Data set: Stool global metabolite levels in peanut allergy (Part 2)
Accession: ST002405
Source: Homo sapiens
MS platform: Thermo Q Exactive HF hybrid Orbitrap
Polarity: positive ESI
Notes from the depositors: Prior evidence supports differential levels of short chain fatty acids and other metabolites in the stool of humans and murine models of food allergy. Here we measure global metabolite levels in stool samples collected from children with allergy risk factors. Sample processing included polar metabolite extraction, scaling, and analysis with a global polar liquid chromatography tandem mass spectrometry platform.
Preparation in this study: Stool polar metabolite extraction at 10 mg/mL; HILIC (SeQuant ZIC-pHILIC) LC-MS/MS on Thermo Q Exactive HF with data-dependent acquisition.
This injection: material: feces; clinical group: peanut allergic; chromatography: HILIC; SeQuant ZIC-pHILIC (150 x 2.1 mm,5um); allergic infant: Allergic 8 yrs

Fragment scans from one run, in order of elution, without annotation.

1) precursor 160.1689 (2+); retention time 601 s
mass | rel_int
----- | -----
101.0602 | 100
83.0499 | 16
60.0816 | 77
59.0501 | 15
58.0663 | 4
55.0551 | 55

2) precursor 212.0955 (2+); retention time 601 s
mass | rel_int
----- | -----
212.0952 | 100
168.0688 | 1
123.0115 | 4
90.0920 | 3
88.0765 | 1
72.0816 | 4
59.0500 | 1
58.0660 | 5

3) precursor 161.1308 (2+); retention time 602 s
mass | rel_int
----- | -----
102.0636 | 100
101.0603 | 61
84.0532 | 18
83.0499 | 12
61.0850 | 53
60.0817 | 91
60.0533 | 11
59.0501 | 22
56.0585 | 63
55.0551 | 63

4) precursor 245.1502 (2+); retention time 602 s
mass | rel_int
----- | -----
245.1498 | 100
145.0975 | 1
118.0865 | 5
101.0603 | 3
100.0762 | 14
82.0659 | 2
70.0660 | 2
59.0500 | 2
56.0504 | 4
55.0551 | 8

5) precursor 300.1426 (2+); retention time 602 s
mass | rel_int
----- | -----
300.1440 | 100
200.0919 | 7
152.0708 | 1
122.0605 | 3
110.0605 | 2
109.0528 | 4
108.0448 | 3
101.0602 | 2
59.0501 | 2
55.0551 | 8

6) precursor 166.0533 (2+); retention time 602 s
mass | rel_int
----- | -----
166.0534 | 27
149.0269 | 17
102.0555 | 17
75.0271 | 27
74.0245 | 100
56.0504 | 29

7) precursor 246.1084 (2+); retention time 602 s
mass | rel_int
----- | -----
246.1089 | 100
228.0982 | 3
186.0875 | 8
184.0723 | 1
140.0820 | 2
132.0770 | 10
90.0556 | 7
87.0561 | 2
71.0612 | 3
55.0552 | 2

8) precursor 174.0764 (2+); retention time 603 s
mass | rel_int
----- | -----
174.0761 | 31
128.0709 | 100
114.0555 | 5
82.0659 | 32
55.0551 | 14

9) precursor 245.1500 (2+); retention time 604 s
mass | rel_int
----- | -----
245.1497 | 100
118.0866 | 5
101.0602 | 3
100.0762 | 13
83.0498 | 1
82.0657 | 2
70.0659 | 2
59.0500 | 2
56.0504 | 4
55.0551 | 7

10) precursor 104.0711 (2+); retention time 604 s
mass | rel_int
----- | -----
104.0712 | 4
58.0660 | 100

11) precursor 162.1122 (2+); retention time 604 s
mass | rel_int
----- | -----
162.1131 | 100
144.0656 | 27
116.0710 | 89
103.0645 | 19
102.0556 | 64
98.0606 | 75
74.0608 | 13
60.0816 | 34
56.0504 | 38
55.0551 | 20

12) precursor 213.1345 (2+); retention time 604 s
mass | rel_int
----- | -----
213.1348 | 100
195.1244 | 4
131.7356 | 1
113.0822 | 3
96.0814 | 1
83.0611 | 1
71.0612 | 3
70.0660 | 1
57.0457 | 1
55.0553 | 2

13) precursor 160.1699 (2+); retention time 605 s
mass | rel_int
----- | -----
101.0602 | 100
83.0499 | 20
60.0817 | 87
59.0501 | 18
55.0552 | 77

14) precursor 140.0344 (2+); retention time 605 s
mass | rel_int
----- | -----
140.0343 | 100
112.1126 | 5
112.0397 | 74
94.0292 | 3

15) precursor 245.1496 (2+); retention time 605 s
mass | rel_int
----- | -----
245.1498 | 100
145.0973 | 1
118.0866 | 5
101.0602 | 3
100.0763 | 15
82.0660 | 1
70.0660 | 1
59.0501 | 2
56.0504 | 4
55.0551 | 9

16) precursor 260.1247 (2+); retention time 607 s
mass | rel_int
----- | -----
260.1243 | 100
242.1122 | 3
200.1030 | 4
178.1232 | 2
146.0926 | 6
132.0771 | 2
87.0447 | 7
86.0607 | 7
84.0815 | 6
55.0551 | 2

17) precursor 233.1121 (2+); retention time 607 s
mass | rel_int
----- | -----
233.1133 | 100
215.1030 | 10
197.0924 | 7
179.0824 | 4
150.0789 | 3
137.0711 | 8
123.0550 | 3
122.0842 | 5
108.0686 | 11
95.0609 | 12

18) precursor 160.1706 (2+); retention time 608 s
mass | rel_int
----- | -----
101.0602 | 100
83.0498 | 21
60.0817 | 89
59.0500 | 19
58.0663 | 5
55.0551 | 77

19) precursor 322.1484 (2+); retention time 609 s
mass | rel_int
----- | -----
322.1497 | 100
304.1392 | 77
286.1287 | 9
276.1440 | 4
160.0970 | 3
101.0602 | 6
84.0814 | 3
83.0498 | 3
59.0501 | 3
55.0551 | 11

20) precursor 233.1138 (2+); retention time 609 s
mass | rel_int
----- | -----
233.1133 | 100
215.1031 | 11
197.0923 | 5
179.0821 | 6
150.0790 | 2
137.0713 | 8
123.0555 | 2
122.0838 | 4
108.0686 | 8
95.0610 | 11

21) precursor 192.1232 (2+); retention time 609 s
mass | rel_int
----- | -----
192.1232 | 100
174.1128 | 10
174.0762 | 7
156.1021 | 14
156.0654 | 14
146.0812 | 35
128.0709 | 11
84.0450 | 9
82.0658 | 7
56.0503 | 7

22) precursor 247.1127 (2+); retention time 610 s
mass | rel_int
----- | -----
247.1110 | 100
229.0972 | 3
187.0908 | 4
183.1118 | 3
133.0813 | 4
132.0769 | 5
90.0554 | 5
86.0972 | 3
72.0816 | 8
55.0550 | 3

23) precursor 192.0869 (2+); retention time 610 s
mass | rel_int
----- | -----
192.0875 | 91
174.1123 | 21
156.1022 | 25
156.0656 | 34
146.0812 | 100
132.0657 | 25
128.0708 | 28
84.0450 | 26
82.0656 | 20
56.0504 | 18

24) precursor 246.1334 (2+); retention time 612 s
mass | rel_int
----- | -----
246.1373 | 100
228.0982 | 33
186.0875 | 59
184.0721 | 15
140.0821 | 25
132.0769 | 95
90.0556 | 69
87.0559 | 20
71.0611 | 21
55.0551 | 16

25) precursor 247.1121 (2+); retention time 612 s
mass | rel_int
----- | -----
247.1108 | 100
229.1235 | 3
187.0908 | 4
183.1121 | 4
148.0606 | 5
132.0769 | 6
90.0556 | 5
84.0452 | 3
72.0816 | 12
55.0551 | 3

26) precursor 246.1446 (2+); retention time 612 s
mass | rel_int
----- | -----
228.0983 | 43
210.1118 | 13
186.0874 | 67
184.0719 | 13
182.1174 | 13
140.0820 | 21
132.0769 | 100
90.0556 | 71
87.0559 | 21
71.0612 | 25

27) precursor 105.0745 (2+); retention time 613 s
mass | rel_int
----- | -----
59.0693 | 100
58.0660 | 36

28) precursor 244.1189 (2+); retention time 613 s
mass | rel_int
----- | -----
244.1178 | 100
226.1071 | 10
226.0713 | 3
198.1115 | 3
198.0761 | 3
144.0657 | 10
101.0602 | 11
98.0605 | 4
83.0373 | 4
55.0551 | 9

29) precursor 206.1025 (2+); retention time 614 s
mass | rel_int
----- | -----
206.1026 | 100
188.0927 | 10
170.0813 | 15
160.0970 | 29
142.0865 | 16
132.0547 | 6
124.0758 | 13
120.0659 | 10
87.0447 | 19
74.0608 | 8

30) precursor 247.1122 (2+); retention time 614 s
mass | rel_int
----- | -----
247.1104 | 100
229.1208 | 8
187.0910 | 5
183.1122 | 9
148.0605 | 9
132.0767 | 6
90.0555 | 6
84.0450 | 7
72.0815 | 27
55.0552 | 6

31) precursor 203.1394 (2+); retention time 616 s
mass | rel_int
----- | -----
203.1392 | 71
186.1128 | 8
185.1285 | 10
167.1179 | 9
147.1129 | 22
140.1072 | 11
130.0864 | 19
129.1025 | 75
84.0815 | 100
57.0344 | 5

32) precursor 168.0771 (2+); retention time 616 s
mass | rel_int
----- | -----
168.0770 | 93
124.0871 | 10
95.0610 | 100

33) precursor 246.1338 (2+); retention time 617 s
mass | rel_int
----- | -----
246.1357 | 100
228.0986 | 37
210.1122 | 16
186.0876 | 58
140.0820 | 20
132.0770 | 95
90.0556 | 63
87.0560 | 20
71.0611 | 18
55.0551 | 16

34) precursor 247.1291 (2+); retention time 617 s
mass | rel_int
----- | -----
247.1311 | 16
229.1197 | 32
183.1126 | 35
148.0605 | 40
132.0770 | 8
118.0866 | 15
90.0556 | 9
84.0451 | 26
72.0816 | 100
55.0551 | 18

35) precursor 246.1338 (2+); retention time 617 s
mass | rel_int
----- | -----
246.1356 | 95
228.0987 | 39
210.1124 | 15
186.0876 | 62
140.0819 | 22
132.0769 | 100
90.0556 | 72
87.0560 | 23
71.0612 | 22
55.0551 | 15

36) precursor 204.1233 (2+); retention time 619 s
mass | rel_int
----- | -----
204.1230 | 68
158.0812 | 8
148.0605 | 44
130.0500 | 100
114.0666 | 10
102.0555 | 17
85.0848 | 6
84.0813 | 8
84.0451 | 58
57.0344 | 6

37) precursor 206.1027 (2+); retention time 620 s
mass | rel_int
----- | -----
206.1026 | 100
188.0925 | 16
170.0809 | 11
160.0971 | 19
142.0866 | 14
124.0764 | 7
120.0658 | 6
112.0762 | 6
87.0448 | 11
84.0450 | 7

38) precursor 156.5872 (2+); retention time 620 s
mass | rel_int
----- | -----
241.1295 | 100
197.1397 | 9
170.0923 | 35
153.0670 | 11
126.1026 | 15
124.0870 | 14
121.0690 | 14
112.5557 | 13
109.0765 | 43
96.0687 | 18

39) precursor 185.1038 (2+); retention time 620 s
mass | rel_int
----- | -----
185.1036 | 100
167.0930 | 4
167.0709 | 3
153.6669 | 2
129.1028 | 4
125.0824 | 36
97.0641 | 6
84.0815 | 1
83.0609 | 9
78.8363 | 1

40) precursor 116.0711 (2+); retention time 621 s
mass | rel_int
----- | -----
116.0709 | 30
72.0452 | 4
70.0659 | 100

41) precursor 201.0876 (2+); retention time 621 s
mass | rel_int
----- | -----
201.0870 | 100
183.0773 | 8
155.0812 | 15
141.0659 | 5
137.0708 | 2
129.0662 | 5
95.0610 | 18
84.0453 | 2
83.0612 | 8
55.0188 | 5

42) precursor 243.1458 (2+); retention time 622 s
mass | rel_int
----- | -----
243.1455 | 100
225.1242 | 4
198.1238 | 16
197.1397 | 7
184.0969 | 2
180.1132 | 51
130.0868 | 4
114.0665 | 7
84.0815 | 25
67.0550 | 4

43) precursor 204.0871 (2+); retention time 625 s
mass | rel_int
----- | -----
186.1128 | 12
158.0813 | 9
148.0605 | 42
130.0501 | 100
114.0666 | 43
102.0555 | 16
101.0604 | 8
84.0814 | 10
84.0451 | 54
55.0551 | 13

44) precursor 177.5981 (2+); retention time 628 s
mass | rel_int
----- | -----
197.1400 | 12
177.5980 | 37
170.0924 | 31
169.0847 | 31
156.5872 | 61
126.1027 | 16
114.0666 | 100
109.0764 | 56
96.0687 | 36
95.0607 | 14

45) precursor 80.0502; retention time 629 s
mass | rel_int
----- | -----
80.0502 | 100
53.0395 | 1

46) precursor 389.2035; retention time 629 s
mass | rel_int
----- | -----
389.2028 | 100
179.0928 | 1
111.0670 | 1
87.0448 | 2
86.0606 | 2
84.0815 | 1
82.0659 | 1
70.0659 | 1
69.0343 | 1
55.0552 | 2

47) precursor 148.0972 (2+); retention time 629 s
mass | rel_int
----- | -----
148.0969 | 100
130.0868 | 21
112.0761 | 47
102.0918 | 8
102.0551 | 7
87.0448 | 64
85.0655 | 4
84.0814 | 9
69.0343 | 9
62.0608 | 17

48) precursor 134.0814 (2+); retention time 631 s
mass | rel_int
----- | -----
134.0814 | 43
117.0546 | 5
116.0711 | 16
102.0555 | 7
90.0557 | 9
88.0765 | 9
85.0291 | 10
84.0451 | 48
74.0608 | 100
56.0504 | 27

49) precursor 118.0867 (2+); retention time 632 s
mass | rel_int
----- | -----
118.0867 | 33
101.0603 | 4
100.0762 | 49
87.0447 | 100
82.0654 | 6
72.0816 | 74
71.0499 | 3
69.0343 | 16
55.0551 | 12

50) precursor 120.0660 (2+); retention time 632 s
mass | rel_int
----- | -----
120.0656 | 13
88.0402 | 5
74.0608 | 100
56.0503 | 9

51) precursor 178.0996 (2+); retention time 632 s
mass | rel_int
----- | -----
169.5864 | 12
157.0895 | 40
132.0657 | 100
118.0753 | 12
116.0709 | 12
114.0663 | 45
110.0799 | 11
109.0767 | 25
70.0658 | 20
58.0660 | 20

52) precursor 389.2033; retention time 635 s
mass | rel_int
----- | -----
389.2031 | 100
179.0930 | 1
111.0670 | 1
98.0607 | 1
87.0447 | 2
86.0607 | 2
81.0342 | 1
70.0660 | 1
69.0343 | 1
55.0551 | 1

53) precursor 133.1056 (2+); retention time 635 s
mass | rel_int
----- | -----
133.1057 | 97
115.0952 | 67
102.0635 | 100
101.0598 | 24
87.1004 | 16
84.0532 | 16
71.0692 | 44
70.0660 | 31
56.0586 | 40
55.0552 | 25

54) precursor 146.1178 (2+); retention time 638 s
mass | rel_int
----- | -----
146.1176 | 100
128.0708 | 6
101.0602 | 4
100.0764 | 13
87.0447 | 47
83.0498 | 2
82.0659 | 11
75.1129 | 2
60.0817 | 22
55.0551 | 4

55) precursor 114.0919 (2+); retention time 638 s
mass | rel_int
----- | -----
114.0916 | 100
96.0810 | 4
79.0548 | 4
70.0659 | 65
69.0706 | 4

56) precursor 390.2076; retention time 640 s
mass | rel_int
----- | -----
390.2063 | 100
111.0669 | 1
87.0446 | 2
86.0606 | 1
84.0815 | 1
81.0342 | 1
70.0659 | 1
69.0343 | 1
56.0504 | 1
55.0551 | 1

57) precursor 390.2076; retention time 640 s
mass | rel_int
----- | -----
390.2061 | 100
180.0971 | 1
179.0928 | 1
111.0666 | 1
87.0446 | 1
86.0607 | 1
81.0342 | 1
70.0659 | 1
69.0344 | 1
55.0552 | 1

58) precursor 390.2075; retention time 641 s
mass | rel_int
----- | -----
390.2063 | 100
180.0962 | 1
111.0668 | 1
87.0447 | 2
86.0606 | 1
84.0816 | 1
70.0660 | 1
69.0343 | 1
56.0502 | 1
55.0551 | 1

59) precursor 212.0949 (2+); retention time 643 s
mass | rel_int
----- | -----
212.0947 | 100
123.0113 | 3
112.0396 | 8
101.0602 | 3
90.0921 | 3
88.0765 | 1
72.0815 | 4
59.0501 | 1
58.0660 | 5
55.0551 | 3

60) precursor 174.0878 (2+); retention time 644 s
mass | rel_int
----- | -----
174.0867 | 59
156.1021 | 6
156.0774 | 4
114.0553 | 100
74.9246 | 3
71.0499 | 10
70.0659 | 51
68.0503 | 9
60.0565 | 6

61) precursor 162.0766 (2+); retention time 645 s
mass | rel_int
----- | -----
162.0771 | 56
144.1019 | 43
126.0916 | 100
116.1073 | 40
102.0555 | 63
101.0602 | 93
98.0605 | 57
87.0449 | 33
62.0609 | 40
55.0551 | 62

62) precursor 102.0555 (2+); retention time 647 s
mass | rel_int
----- | -----
102.0556 | 18
84.0452 | 9
56.0504 | 100

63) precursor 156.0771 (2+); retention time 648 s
mass | rel_int
----- | -----
156.0770 | 35
110.0717 | 100
95.0610 | 7
93.0453 | 8
83.0611 | 12
82.0532 | 4

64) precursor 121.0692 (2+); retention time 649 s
mass | rel_int
----- | -----
121.0691 | 14
103.0589 | 37
85.0487 | 6
75.0641 | 100
74.0608 | 37
57.0537 | 65
56.0504 | 23

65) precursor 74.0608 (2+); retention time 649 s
mass | rel_int
----- | -----
74.0608 | 100
57.0344 | 42
56.0504 | 91

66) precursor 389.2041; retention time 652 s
mass | rel_int
----- | -----
389.2032 | 100
179.0933 | 1
111.0669 | 2
98.0603 | 1
87.0447 | 2
86.0608 | 2
81.0341 | 1
70.0658 | 1
69.0343 | 2
55.0551 | 1

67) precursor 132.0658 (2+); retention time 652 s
mass | rel_int
----- | -----
132.0659 | 60
114.0918 | 30
101.0602 | 44
86.0971 | 33
86.0607 | 100
83.0498 | 8
70.0659 | 30
68.0503 | 40
59.0501 | 6
55.0551 | 28

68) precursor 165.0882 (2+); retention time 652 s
mass | rel_int
----- | -----
165.0881 | 46
118.0795 | 100
102.0717 | 7
100.0561 | 11
89.0685 | 18
88.0608 | 6

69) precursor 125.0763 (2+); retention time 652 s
mass | rel_int
----- | -----
125.0766 | 11
107.0659 | 27
89.0557 | 3
78.0679 | 100
60.0574 | 66

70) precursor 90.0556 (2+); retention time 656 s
mass | rel_int
----- | -----
107.8766 | 11
90.0555 | 56
85.6210 | 9
85.4910 | 9
81.8527 | 9
78.3648 | 9
78.3333 | 8
75.0710 | 9
73.0849 | 65
72.0816 | 100

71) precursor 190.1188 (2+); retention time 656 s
mass | rel_int
----- | -----
190.1213 | 14
173.0922 | 100
172.0602 | 13
147.1131 | 9
130.0864 | 23
129.1025 | 19
127.0869 | 17
113.0713 | 19
84.0815 | 59
70.0659 | 48

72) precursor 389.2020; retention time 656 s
mass | rel_int
----- | -----
389.2031 | 100
179.0928 | 1
111.0669 | 1
87.0447 | 2
86.0608 | 2
84.0814 | 1
70.0660 | 1
69.0343 | 1
56.0504 | 1
55.0551 | 2

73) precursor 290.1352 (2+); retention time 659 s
mass | rel_int
----- | -----
290.1346 | 100
272.1222 | 4
230.1141 | 2
200.1032 | 6
146.0928 | 2
114.0664 | 4
98.0606 | 2
87.0448 | 5
86.0608 | 4
69.0344 | 2

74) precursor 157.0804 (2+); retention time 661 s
mass | rel_int
----- | -----
157.0809 | 45
111.0754 | 100
110.0718 | 23
96.0642 | 7
94.0487 | 9
84.0648 | 11
83.0613 | 7

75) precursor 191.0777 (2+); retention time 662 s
mass | rel_int
----- | -----
174.0958 | 4
174.0511 | 12
131.0453 | 100
105.0663 | 6
102.0666 | 8
88.0399 | 3
85.0403 | 40
59.0613 | 6

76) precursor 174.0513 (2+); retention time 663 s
mass | rel_int
----- | -----
131.0453 | 71
114.0553 | 5
102.0667 | 4
85.0403 | 100
70.0659 | 4
59.0612 | 13

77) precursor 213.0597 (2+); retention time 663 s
mass | rel_int
----- | -----
213.0607 | 55
196.0790 | 11
196.0331 | 20
170.0537 | 100
153.0275 | 9
152.0438 | 10
127.0482 | 20
58.0662 | 3

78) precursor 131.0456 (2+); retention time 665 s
mass | rel_int
----- | -----
131.0452 | 33
85.0403 | 100

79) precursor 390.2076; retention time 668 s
mass | rel_int
----- | -----
390.2060 | 100
179.0927 | 1
111.0668 | 1
87.0445 | 1
86.0607 | 1
70.0660 | 1
69.0344 | 1
55.0551 | 1

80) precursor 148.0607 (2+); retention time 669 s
mass | rel_int
----- | -----
148.0606 | 14
88.0399 | 100
74.0067 | 4
70.0295 | 6

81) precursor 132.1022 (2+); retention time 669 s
mass | rel_int
----- | -----
132.1020 | 10
114.0918 | 5
101.0603 | 4
90.0556 | 25
86.0971 | 34
86.0607 | 100
69.0707 | 3
68.0503 | 41
58.0661 | 4

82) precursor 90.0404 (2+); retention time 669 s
mass | rel_int
----- | -----
96.2262 | 82
94.0886 | 100
81.9835 | 93
78.5176 | 74
78.4352 | 78
78.3811 | 85
78.3352 | 79
78.2646 | 74
77.9416 | 82
54.1266 | 72

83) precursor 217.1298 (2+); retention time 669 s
mass | rel_int
----- | -----
217.1297 | 100
200.1030 | 14
175.1198 | 5
158.0810 | 18
157.0970 | 8
116.0711 | 4
115.0869 | 6
112.0873 | 5
71.0499 | 5
70.0659 | 30

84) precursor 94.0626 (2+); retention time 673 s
mass | rel_int
----- | -----
94.0625 | 100
86.3602 | 57
86.2355 | 64
82.4683 | 55
78.9482 | 60
78.8980 | 59
78.8585 | 54
77.9421 | 68
72.5028 | 58
72.4809 | 54

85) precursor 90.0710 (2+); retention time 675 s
mass | rel_int
----- | -----
103.5719 | 83
85.5937 | 85
85.5732 | 78
85.5604 | 94
85.5007 | 99
81.7149 | 83
78.3173 | 100
78.2299 | 99
75.0194 | 87
71.9688 | 86

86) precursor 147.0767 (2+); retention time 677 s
mass | rel_int
----- | -----
147.0767 | 18
130.0500 | 91
123.9644 | 11
112.0391 | 4
101.0716 | 5
88.0400 | 34
84.0451 | 100
78.5786 | 4
64.9282 | 4
56.0504 | 5

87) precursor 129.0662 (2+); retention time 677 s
mass | rel_int
----- | -----
129.0660 | 42
83.0611 | 100
56.0503 | 5

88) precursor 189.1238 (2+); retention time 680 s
mass | rel_int
----- | -----
189.1235 | 60
172.0970 | 13
171.1128 | 7
153.1024 | 6
147.1129 | 15
130.0864 | 18
129.1025 | 64
126.0919 | 8
88.0400 | 4
84.0815 | 100

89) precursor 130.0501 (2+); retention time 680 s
mass | rel_int
----- | -----
130.0501 | 27
84.0814 | 4
84.0451 | 100
56.0504 | 5

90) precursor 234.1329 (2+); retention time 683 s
mass | rel_int
----- | -----
234.1337 | 100
216.1236 | 14
198.1126 | 20
138.0913 | 13
110.0970 | 6
101.0605 | 4
98.0607 | 4
82.0659 | 4
70.0660 | 3
55.0551 | 10

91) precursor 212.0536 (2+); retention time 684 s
mass | rel_int
----- | -----
212.0545 | 100
194.0447 | 20
140.0342 | 24
123.0113 | 31
112.0396 | 21
90.0919 | 24
88.0765 | 14
72.0816 | 39
59.0499 | 10
58.0660 | 49

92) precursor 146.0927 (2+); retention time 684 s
mass | rel_int
----- | -----
146.0925 | 100
129.0662 | 3
128.0820 | 9
128.0708 | 3
111.0555 | 5
104.0709 | 10
87.0447 | 37
86.0607 | 29
69.0342 | 4
60.0564 | 8

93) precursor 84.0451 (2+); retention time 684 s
mass | rel_int
----- | -----
96.2202 | 2
86.3576 | 2
84.0451 | 100
82.3165 | 2
78.7738 | 2
75.3904 | 2
69.3913 | 2
69.3712 | 2
68.6338 | 2
56.0503 | 42

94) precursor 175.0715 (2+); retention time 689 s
mass | rel_int
----- | -----
175.0715 | 100
157.0609 | 44
130.0500 | 22
129.0661 | 21
111.0556 | 13
102.0554 | 4
84.0451 | 45
83.0611 | 20
68.0502 | 6
56.0504 | 15

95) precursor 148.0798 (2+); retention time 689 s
mass | rel_int
----- | -----
131.0535 | 19
130.0865 | 9
130.0500 | 31
102.0555 | 30
88.0400 | 64
86.0608 | 6
85.0484 | 19
84.0451 | 100
70.0297 | 4
56.0504 | 8

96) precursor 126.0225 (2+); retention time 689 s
mass | rel_int
----- | -----
126.0222 | 100
108.9954 | 2
108.0119 | 44
107.8781 | 3
96.2219 | 3
89.5424 | 2
86.3634 | 3
78.3117 | 2
78.2443 | 3
54.1242 | 3

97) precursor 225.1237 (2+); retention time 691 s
mass | rel_int
----- | -----
225.1233 | 73
180.1023 | 3
130.0864 | 67
96.0450 | 25
84.0815 | 100
67.0552 | 4
56.0504 | 5

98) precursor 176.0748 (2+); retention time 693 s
mass | rel_int
----- | -----
176.0753 | 100
158.0648 | 46
131.0539 | 14
130.0702 | 15
112.0593 | 11
85.0482 | 30
84.0643 | 13
84.0451 | 18
57.0537 | 9
56.0505 | 8

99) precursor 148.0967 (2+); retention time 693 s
mass | rel_int
----- | -----
148.0966 | 5
131.0535 | 3
130.0500 | 31
102.0555 | 30
88.0400 | 4
84.0451 | 100
56.0503 | 8

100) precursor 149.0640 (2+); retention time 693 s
mass | rel_int
----- | -----
149.0640 | 15
132.0549 | 7
131.0536 | 41
103.0589 | 37
102.0558 | 8
85.0483 | 100
84.0451 | 36
78.9524 | 3
57.0538 | 4
56.0505 | 7
